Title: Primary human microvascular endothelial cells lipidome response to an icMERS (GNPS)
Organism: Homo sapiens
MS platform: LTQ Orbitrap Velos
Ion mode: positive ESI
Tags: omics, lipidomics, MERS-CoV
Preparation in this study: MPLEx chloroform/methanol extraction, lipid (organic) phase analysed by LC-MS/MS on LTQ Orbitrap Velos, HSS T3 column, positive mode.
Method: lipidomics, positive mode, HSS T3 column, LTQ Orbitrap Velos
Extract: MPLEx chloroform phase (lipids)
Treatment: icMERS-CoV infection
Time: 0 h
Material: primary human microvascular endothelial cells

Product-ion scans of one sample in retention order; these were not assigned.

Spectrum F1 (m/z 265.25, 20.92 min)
mz	INTENSITY
95.0848	7
97.1004	4
109.1005	7
111.1162	6
121.1004	4
123.1162	8
125.0956	4
135.1163	4
137.1319	4
139.1112	4
149.1316	4
151.1476	4
153.1266	4
163.1474	5
177.1635	3
181.1578	4
247.2409	13
265.2503	100

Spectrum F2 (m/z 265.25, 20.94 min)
mz	INTENSITY
109.1099	6
111.1011	5
125.1622	5
137.1838	6
139.1819	5
149.1222	5
151.0434	6
153.0888	5
163.1502	8
177.1479	8
181.2051	7
191.1495	9
207.2460	5
209.0829	5
247.2205	100

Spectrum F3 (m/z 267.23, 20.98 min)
mz	INTENSITY
95.0848	50
97.1005	18
109.1006	63
111.1163	20
121.1006	10
123.0799	14
123.1163	64
137.0958	11
137.1319	70
151.1475	51
165.1267	24
165.1630	20
179.1422	26
183.1371	23
221.2255	23
231.2097	22
249.2204	58
267.2305	100

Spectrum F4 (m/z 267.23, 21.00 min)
mz	INTENSITY
95.1236	6
109.1255	9
111.1221	6
123.1213	13
137.1391	17
141.1321	6
151.1561	16
155.0876	6
165.1320	18
169.2026	8
179.1839	11
183.1495	23
193.2449	5
197.1610	14
211.1649	6
221.2555	24
231.1716	14
249.2671	100

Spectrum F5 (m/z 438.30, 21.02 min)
mz	INTENSITY
284.3080	26
420.3447	100
421.3515	14

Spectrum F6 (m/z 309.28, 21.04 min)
mz	INTENSITY
95.0708	6
97.0692	7
109.1026	16
125.1055	5
141.1237	5
151.1424	11
165.2003	11
183.1046	6
193.1872	8
207.1424	8
233.2082	6
249.1582	6
251.2310	27
253.2873	10
267.2931	6
273.2789	21
277.2519	8
291.2572	100

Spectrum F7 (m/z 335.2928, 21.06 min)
mz	INTENSITY
112.0925	17
198.1972	4
224.2062	73
240.2460	6
301.3242	39
318.3337	11
319.3398	100

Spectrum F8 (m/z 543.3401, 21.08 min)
mz	INTENSITY
283.2676	27
393.3436	12
427.3395	14
441.7230	10
462.5380	9
480.4532	29
483.2886	27
485.3775	24
487.3055	16
497.3685	12
507.4379	18
508.3883	8
511.4028	25
525.4379	81
526.3483	100
531.8556	17
534.3647	41
535.1301	59

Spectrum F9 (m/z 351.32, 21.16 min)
mz	INTENSITY
109.0697	12
123.0757	8
127.1606	11
137.0779	4
151.0580	12
163.0666	6
165.1084	5
191.1836	10
193.2209	4
229.2339	7
239.1472	55
293.3128	11
295.1289	7
315.3115	11
333.3096	100
334.3148	6
335.2361	8

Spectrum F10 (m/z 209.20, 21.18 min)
mz	INTENSITY
139.1642	8
149.0450	55
151.1789	5
163.1356	7
167.1051	34
191.1341	100

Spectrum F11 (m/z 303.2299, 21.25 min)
mz	INTENSITY
149.0350	5
173.1135	4
177.1020	5
191.1800	9
201.1039	100
219.1777	17
233.2532	5
247.1511	5
285.3058	27

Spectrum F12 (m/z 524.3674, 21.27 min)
mz	INTENSITY
184.1000	26
469.1646	100
506.4363	68
507.4714	5

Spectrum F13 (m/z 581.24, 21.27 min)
mz	INTENSITY
337.0225	11
393.0850	21
469.1159	11
525.1782	74
581.2403	100

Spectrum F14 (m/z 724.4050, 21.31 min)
mz	INTENSITY
364.2350	10
539.4093	8
594.5588	10
605.4664	15
638.2703	33
648.5525	9
650.6849	11
661.5086	21
666.5215	7
675.5561	13
689.5932	32
690.4837	19
692.3964	12
706.3420	44
707.4638	100
708.4841	7
715.7083	20
716.4113	11

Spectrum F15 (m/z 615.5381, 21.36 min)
mz	INTENSITY
140.0652	5
460.4229	9
475.4171	15
476.4032	36
501.5932	5
502.4402	64
503.4147	100
504.3767	4
615.5408	89

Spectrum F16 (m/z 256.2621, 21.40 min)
mz	INTENSITY
137.1597	5
196.1986	19
199.1635	6
200.2009	100
214.2059	17
220.2073	6
221.2117	7
238.1872	48
239.1662	20

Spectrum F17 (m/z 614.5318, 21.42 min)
mz	INTENSITY
460.4465	10
475.4236	30
501.5069	8
502.4447	100

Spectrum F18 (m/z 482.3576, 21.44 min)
mz	INTENSITY
104.1196	100
341.3518	21
421.2165	17
422.4112	5
437.3487	5
447.4966	6
464.3440	93
465.3919	78
473.7805	6

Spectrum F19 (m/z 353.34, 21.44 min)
mz	INTENSITY
95.0848	57
97.1005	42
107.0848	9
109.1006	100
111.1162	41
121.1006	14
123.1163	69
125.1319	10
127.1112	14
135.1163	16
137.1319	41
149.1318	29
151.1475	46
163.1475	11
165.1630	12
177.1632	10
191.1787	21
336.2962	24

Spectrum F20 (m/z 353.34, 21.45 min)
mz	INTENSITY
95.1087	13
97.1333	8
109.1100	24
111.1268	9
123.1338	21
125.1189	6
137.1519	14
151.1216	29
165.1816	15
179.1678	9
191.1969	14
193.1956	24
207.2031	6
233.2087	5
309.3732	6
317.3303	25
335.3248	47
336.3393	100

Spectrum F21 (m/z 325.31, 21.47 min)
mz	INTENSITY
109.1105	14
111.1289	5
123.1604	16
137.1298	9
151.1735	14
163.1984	6
165.1988	18
177.2143	4
179.2105	5
183.1588	4
191.1680	9
193.2183	10
195.0915	5
269.1708	15
279.2566	4
280.2180	5
289.3194	33
307.2682	100

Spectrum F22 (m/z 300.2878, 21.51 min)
mz	INTENSITY
140.1224	4
217.1263	4
272.1293	7
282.2694	100
283.2595	84

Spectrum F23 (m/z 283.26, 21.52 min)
mz	INTENSITY
135.0979	4
137.1589	5
143.1349	5
149.1489	4
157.2024	4
171.1970	6
177.1299	4
183.1900	9
185.1673	8
191.2182	6
199.1671	8
213.2253	10
227.1298	9
247.2593	34
248.2669	28
265.2698	100
266.2666	42

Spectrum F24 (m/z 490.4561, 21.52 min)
mz	INTENSITY
140.1428	9
239.1968	4
265.2121	1
266.2074	4
351.3214	22
377.3367	6
378.3321	11
490.4570	100

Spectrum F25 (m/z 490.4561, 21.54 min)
mz	INTENSITY
140.1177	4
266.2144	4
351.3690	100
377.3451	10
378.3648	59
434.2203	12
472.3633	13
473.3592	17

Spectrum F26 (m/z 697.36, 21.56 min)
mz	INTENSITY
208.9584	8
283.2554	11
323.3525	53
340.0164	19
565.2742	8
577.6436	9
603.5372	7
610.5146	25
623.5121	9
637.3815	26
638.5629	19
639.4996	41
651.4783	8
652.7773	8
662.5841	8
678.5838	8
679.6268	49
680.3747	100

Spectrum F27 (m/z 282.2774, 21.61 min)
mz	INTENSITY
212.2081	4
247.2760	54
264.3124	13
265.2903	100

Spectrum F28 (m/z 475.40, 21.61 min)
mz	INTENSITY
307.0717	2
321.2748	1
345.1237	5
363.1344	10
363.2727	6
401.1859	9
419.1965	23
460.3745	2
475.3974	100

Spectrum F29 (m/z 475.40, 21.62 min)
mz	INTENSITY
321.3015	9
363.2836	32
419.2036	100
460.3745	7

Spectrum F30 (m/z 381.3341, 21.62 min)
mz	INTENSITY
95.0848	47
97.1004	23
109.1005	100
111.0796	25
111.1162	26
121.1005	30
123.1162	68
135.0799	32
137.0956	31
137.1318	39
139.1111	20
149.0591	93
149.1317	27
151.1474	48
163.1476	28
191.1786	25
203.1420	23
363.3238	61

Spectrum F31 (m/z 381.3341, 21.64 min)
mz	INTENSITY
151.1169	6
259.1771	7
335.3346	7
345.3281	13
363.3327	100

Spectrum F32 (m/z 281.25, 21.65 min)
mz	INTENSITY
109.1181	6
111.1358	6
123.0868	9
151.0952	12
155.1334	6
165.1764	10
169.1451	7
179.1430	9
183.1598	12
197.1595	14
207.1456	24
211.2393	9
225.1348	9
235.2278	45
245.2417	20
246.2387	11
263.2464	100
264.2355	27

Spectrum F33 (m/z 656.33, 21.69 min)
mz	INTENSITY
255.2217	5
611.4265	23
638.5865	12
639.3661	100

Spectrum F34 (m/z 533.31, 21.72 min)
mz	INTENSITY
104.1060	9
116.1062	17
133.0852	31
177.1112	12
227.1978	4
309.2770	100
392.3227	24
421.3145	12
474.2645	22
497.3526	6

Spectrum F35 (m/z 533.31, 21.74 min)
mz	INTENSITY
309.3190	13
392.4156	9
421.3405	8
497.5407	13
515.4589	17
516.3955	6
524.9811	100

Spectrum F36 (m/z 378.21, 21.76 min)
mz	INTENSITY
95.0843	63
109.1008	83
123.0801	58
123.1169	56
152.9600	45
166.8884	43
174.1908	43
195.9985	50
212.9712	45
246.1644	45
266.2082	99
360.3229	100

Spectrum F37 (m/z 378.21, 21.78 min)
mz	INTENSITY
115.1424	7
123.1491	7
155.1854	7
266.2429	12
294.2832	11
302.3158	8
304.2552	6
305.2039	8
319.3592	8
320.3203	7
322.2814	11
332.1757	9
333.3423	8
342.4012	8
343.2576	10
350.3286	7
360.3145	100
361.2616	88

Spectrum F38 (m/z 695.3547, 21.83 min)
mz	INTENSITY
283.3277	19
284.1264	5
308.2026	12
309.2548	6
311.3102	9
437.0551	5
460.5192	6
583.4650	13
632.5723	5
635.3732	5
637.5643	5
639.4332	10
648.6198	7
663.3026	5
677.4721	43
678.5427	100
686.3730	54
687.0373	79

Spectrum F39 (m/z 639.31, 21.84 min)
mz	INTENSITY
369.1812	5
394.0885	7
395.0901	7
526.1818	14
527.1843	31
582.2436	22
583.2464	100
639.3100	17

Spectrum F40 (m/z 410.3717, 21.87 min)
mz	INTENSITY
123.0686	5
282.2547	4
312.2712	4
350.3720	5
352.3015	40
364.3382	11
365.3281	8
368.2757	6
369.1738	24
374.4159	11
375.2880	4
391.2577	6
392.3297	100
393.2800	30
395.4359	4

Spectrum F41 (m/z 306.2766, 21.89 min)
mz	INTENSITY
95.0849	39
107.0848	9
109.1006	33
123.1164	18
124.1114	10
127.1112	29
138.1270	27
141.1268	14
152.1428	40
155.1425	28
166.1582	26
169.1579	11
176.1425	8
180.1740	34
190.1579	9
278.2830	29
288.2673	13
306.2776	100

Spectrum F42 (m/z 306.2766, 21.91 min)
mz	INTENSITY
123.1252	5
127.1341	31
141.1583	23
152.1542	5
166.0928	25
176.1917	4
180.1391	26
190.1377	5
192.2368	4
194.1848	12
204.1831	6
220.2501	7
260.2593	4
278.3102	6
288.2704	100
289.2255	12

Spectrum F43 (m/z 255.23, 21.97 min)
mz	INTENSITY
185.2040	7
195.1502	18
199.1801	5
219.2150	19
237.2286	100

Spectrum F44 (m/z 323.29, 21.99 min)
mz	INTENSITY
95.0667	4
109.0367	12
123.1213	16
137.0981	5
151.1337	8
165.1822	8
177.1697	5
179.1891	5
181.1338	7
191.1878	6
239.2631	4
263.2257	5
265.2471	20
267.2285	5
277.2127	5
287.3279	17
305.2846	100
306.2390	5

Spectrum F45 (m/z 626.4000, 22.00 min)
mz	INTENSITY
135.0798	26
173.0954	13
253.1426	6
285.1473	42
308.2742	4
309.2047	16
341.2097	100

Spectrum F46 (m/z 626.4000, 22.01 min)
mz	INTENSITY
341.2520	30
553.3713	14
609.3810	100
614.6203	5

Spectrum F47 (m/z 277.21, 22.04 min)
mz	INTENSITY
111.0886	20
123.1199	10
135.0726	28
149.1551	27
161.1578	11
163.1936	12
165.1037	29
175.1373	66
177.1662	6
179.2109	8
189.1526	8
191.2255	9
193.1962	22
203.1528	77
219.2059	6
221.1682	16
235.2837	9
259.2329	100

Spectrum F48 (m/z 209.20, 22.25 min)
mz	INTENSITY
109.1451	5
139.1320	9
149.0440	58
163.2078	4
165.1402	4
166.9601	50
191.0993	100

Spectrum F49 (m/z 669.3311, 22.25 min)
mz	INTENSITY
171.1371	9
181.0257	10
199.1682	8
283.2611	6
301.1556	9
313.1182	10
369.1807	83
501.1460	4
557.2038	36
611.3176	8
613.2659	100
669.3284	47

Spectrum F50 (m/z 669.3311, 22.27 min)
mz	INTENSITY
295.2819	9
339.9798	6
369.1437	5
557.3448	5
611.4390	22
613.3228	100
639.4924	5
651.5433	11
652.5698	25

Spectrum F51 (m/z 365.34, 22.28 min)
mz	INTENSITY
95.0848	37
97.1004	15
109.1006	59
111.1163	25
123.0799	12
123.1163	100
135.1165	14
137.1320	30
151.1475	30
163.1473	12
165.1635	23
177.1636	12
191.1788	17
205.1939	14
309.1785	14
320.2935	14
347.2958	30
347.3268	29

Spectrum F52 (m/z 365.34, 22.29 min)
mz	INTENSITY
109.1185	7
123.0653	11
137.0630	4
151.1448	6
177.1218	4
191.2289	5
291.3134	4
305.2937	4
307.3441	7
309.2168	16
329.3244	17
347.3008	100
348.3911	6

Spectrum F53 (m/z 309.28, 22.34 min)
mz	INTENSITY
83.1100	6
95.0996	9
97.0719	11
109.0981	14
111.0909	8
123.0257	12
137.1379	12
151.1623	14
179.1537	7
189.1616	6
193.1008	9
197.1630	7
207.2114	10
251.2755	12
253.1814	12
273.2670	25
277.2844	7
291.2498	100

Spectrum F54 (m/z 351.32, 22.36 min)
mz	INTENSITY
125.1686	5
127.0717	14
137.1833	6
149.1732	6
151.1871	11
163.1800	4
207.2605	4
225.1879	6
239.2303	81
293.2804	13
295.1731	10
315.3098	16
333.2982	100
334.2953	5

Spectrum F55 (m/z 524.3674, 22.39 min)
mz	INTENSITY
184.0938	28
469.1550	19
506.4325	100

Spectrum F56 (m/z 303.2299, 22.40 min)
mz	INTENSITY
149.0440	7
177.1323	7
191.1158	10
201.1187	100
219.1853	14
233.2272	7
247.1013	5
285.2498	34

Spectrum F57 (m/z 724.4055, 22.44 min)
mz	INTENSITY
283.1016	17
310.3867	12
361.3639	13
364.2976	26
637.4834	14
638.4537	43
643.2085	14
661.5040	20
664.5205	13
665.4923	21
675.5197	17
688.5743	22
689.5587	33
690.5888	17
698.4066	17
706.6946	100
707.6427	59
715.8015	59

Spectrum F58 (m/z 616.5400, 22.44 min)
mz	INTENSITY
140.1428	15
141.1462	7
364.2761	1
460.4101	1
461.4137	4
462.4165	3
475.3979	1
476.4011	5
477.4031	3
502.4134	4
503.4131	9
504.4142	7
616.5386	100

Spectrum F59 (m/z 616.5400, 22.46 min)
mz	INTENSITY
140.1313	4
461.4497	8
462.4283	7
475.4450	6
476.4760	25
477.4385	19
502.4711	27
503.4237	100
504.4344	81
598.4507	5
599.4170	5

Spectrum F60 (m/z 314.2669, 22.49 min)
mz	INTENSITY
95.0983	4
267.2881	5
278.2646	14
296.3355	100
297.2524	5

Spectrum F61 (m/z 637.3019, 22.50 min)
mz	INTENSITY
337.0220	7
393.0846	15
469.1158	4
525.1777	37
581.2400	100
637.3030	13

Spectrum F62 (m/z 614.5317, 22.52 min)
mz	INTENSITY
460.4247	10
475.4060	31
501.4457	7
502.4234	100
503.3978	5

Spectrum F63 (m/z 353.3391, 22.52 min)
mz	INTENSITY
95.0848	47
97.1005	48
109.1006	100
111.1162	48
121.1004	10
123.1162	78
125.1320	16
127.1111	18
135.1163	13
137.1319	54
149.1318	30
151.1474	65
163.1473	9
165.1631	18
177.1631	10
191.1786	37
193.1942	16
335.2927	14

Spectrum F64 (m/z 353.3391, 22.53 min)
mz	INTENSITY
95.0821	34
97.0789	20
109.0665	67
111.0918	21
123.0936	60
125.1122	20
137.1021	40
151.1208	86
165.1477	36
179.1541	24
191.1645	36
193.1307	71
207.1923	18
233.2107	17
309.3390	19
317.3011	62
335.2758	100
336.2892	18

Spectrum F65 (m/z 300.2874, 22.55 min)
mz	INTENSITY
95.0848	9
97.1005	4
109.1001	7
123.1165	4
140.1429	8
239.2357	8
240.2666	4
270.2778	4
272.2934	5
282.2780	46
282.3144	4
283.2621	78
300.2893	100

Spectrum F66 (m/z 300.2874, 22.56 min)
mz	INTENSITY
272.1346	7
282.2463	62
283.2303	100

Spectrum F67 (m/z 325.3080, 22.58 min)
mz	INTENSITY
95.0849	48
97.1006	39
109.1007	100
111.1162	38
121.1005	21
123.1164	90
125.1320	20
135.0799	15
135.1164	21
137.1319	46
141.1267	17
149.1321	28
151.1476	49
163.1472	21
165.1631	34
191.1786	25
205.1938	16
307.2989	20

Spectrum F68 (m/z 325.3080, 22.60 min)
mz	INTENSITY
95.0991	5
99.0683	5
109.0690	9
111.0670	5
123.1000	14
125.0760	5
137.1074	7
141.0829	5
165.1733	19
179.1384	6
183.1194	4
191.1632	8
193.1683	9
205.2031	5
265.1339	5
289.2657	35
298.3163	6
307.2754	100

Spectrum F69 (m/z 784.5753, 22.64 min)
mz	INTENSITY
309.2781	47
766.8719	10
767.6541	100

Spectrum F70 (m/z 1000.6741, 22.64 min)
mz	INTENSITY
133.0852	8
171.1372	26
227.1995	32
309.2772	100

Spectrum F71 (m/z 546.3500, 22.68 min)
mz	INTENSITY
487.2912	100
528.4023	7
529.3940	14

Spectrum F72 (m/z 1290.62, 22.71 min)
mz	INTENSITY
546.2742	42
547.3583	33
609.6082	47
647.3777	30
718.5457	31
885.2867	45
887.6141	33
950.9794	76
972.7477	67
1005.3992	52
1025.5043	57
1034.4824	53
1047.7444	35
1075.4788	31
1174.7609	86
1256.1560	59
1272.6515	100
1273.9998	49

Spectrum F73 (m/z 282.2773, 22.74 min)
mz	INTENSITY
198.1288	4
212.1351	4
247.2328	53
265.2733	100
282.2750	12

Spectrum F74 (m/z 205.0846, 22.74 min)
mz	INTENSITY
121.1008	67
135.0797	100
135.1156	46
149.0953	48
149.1317	77
177.0895	49
177.1264	41
205.0873	82
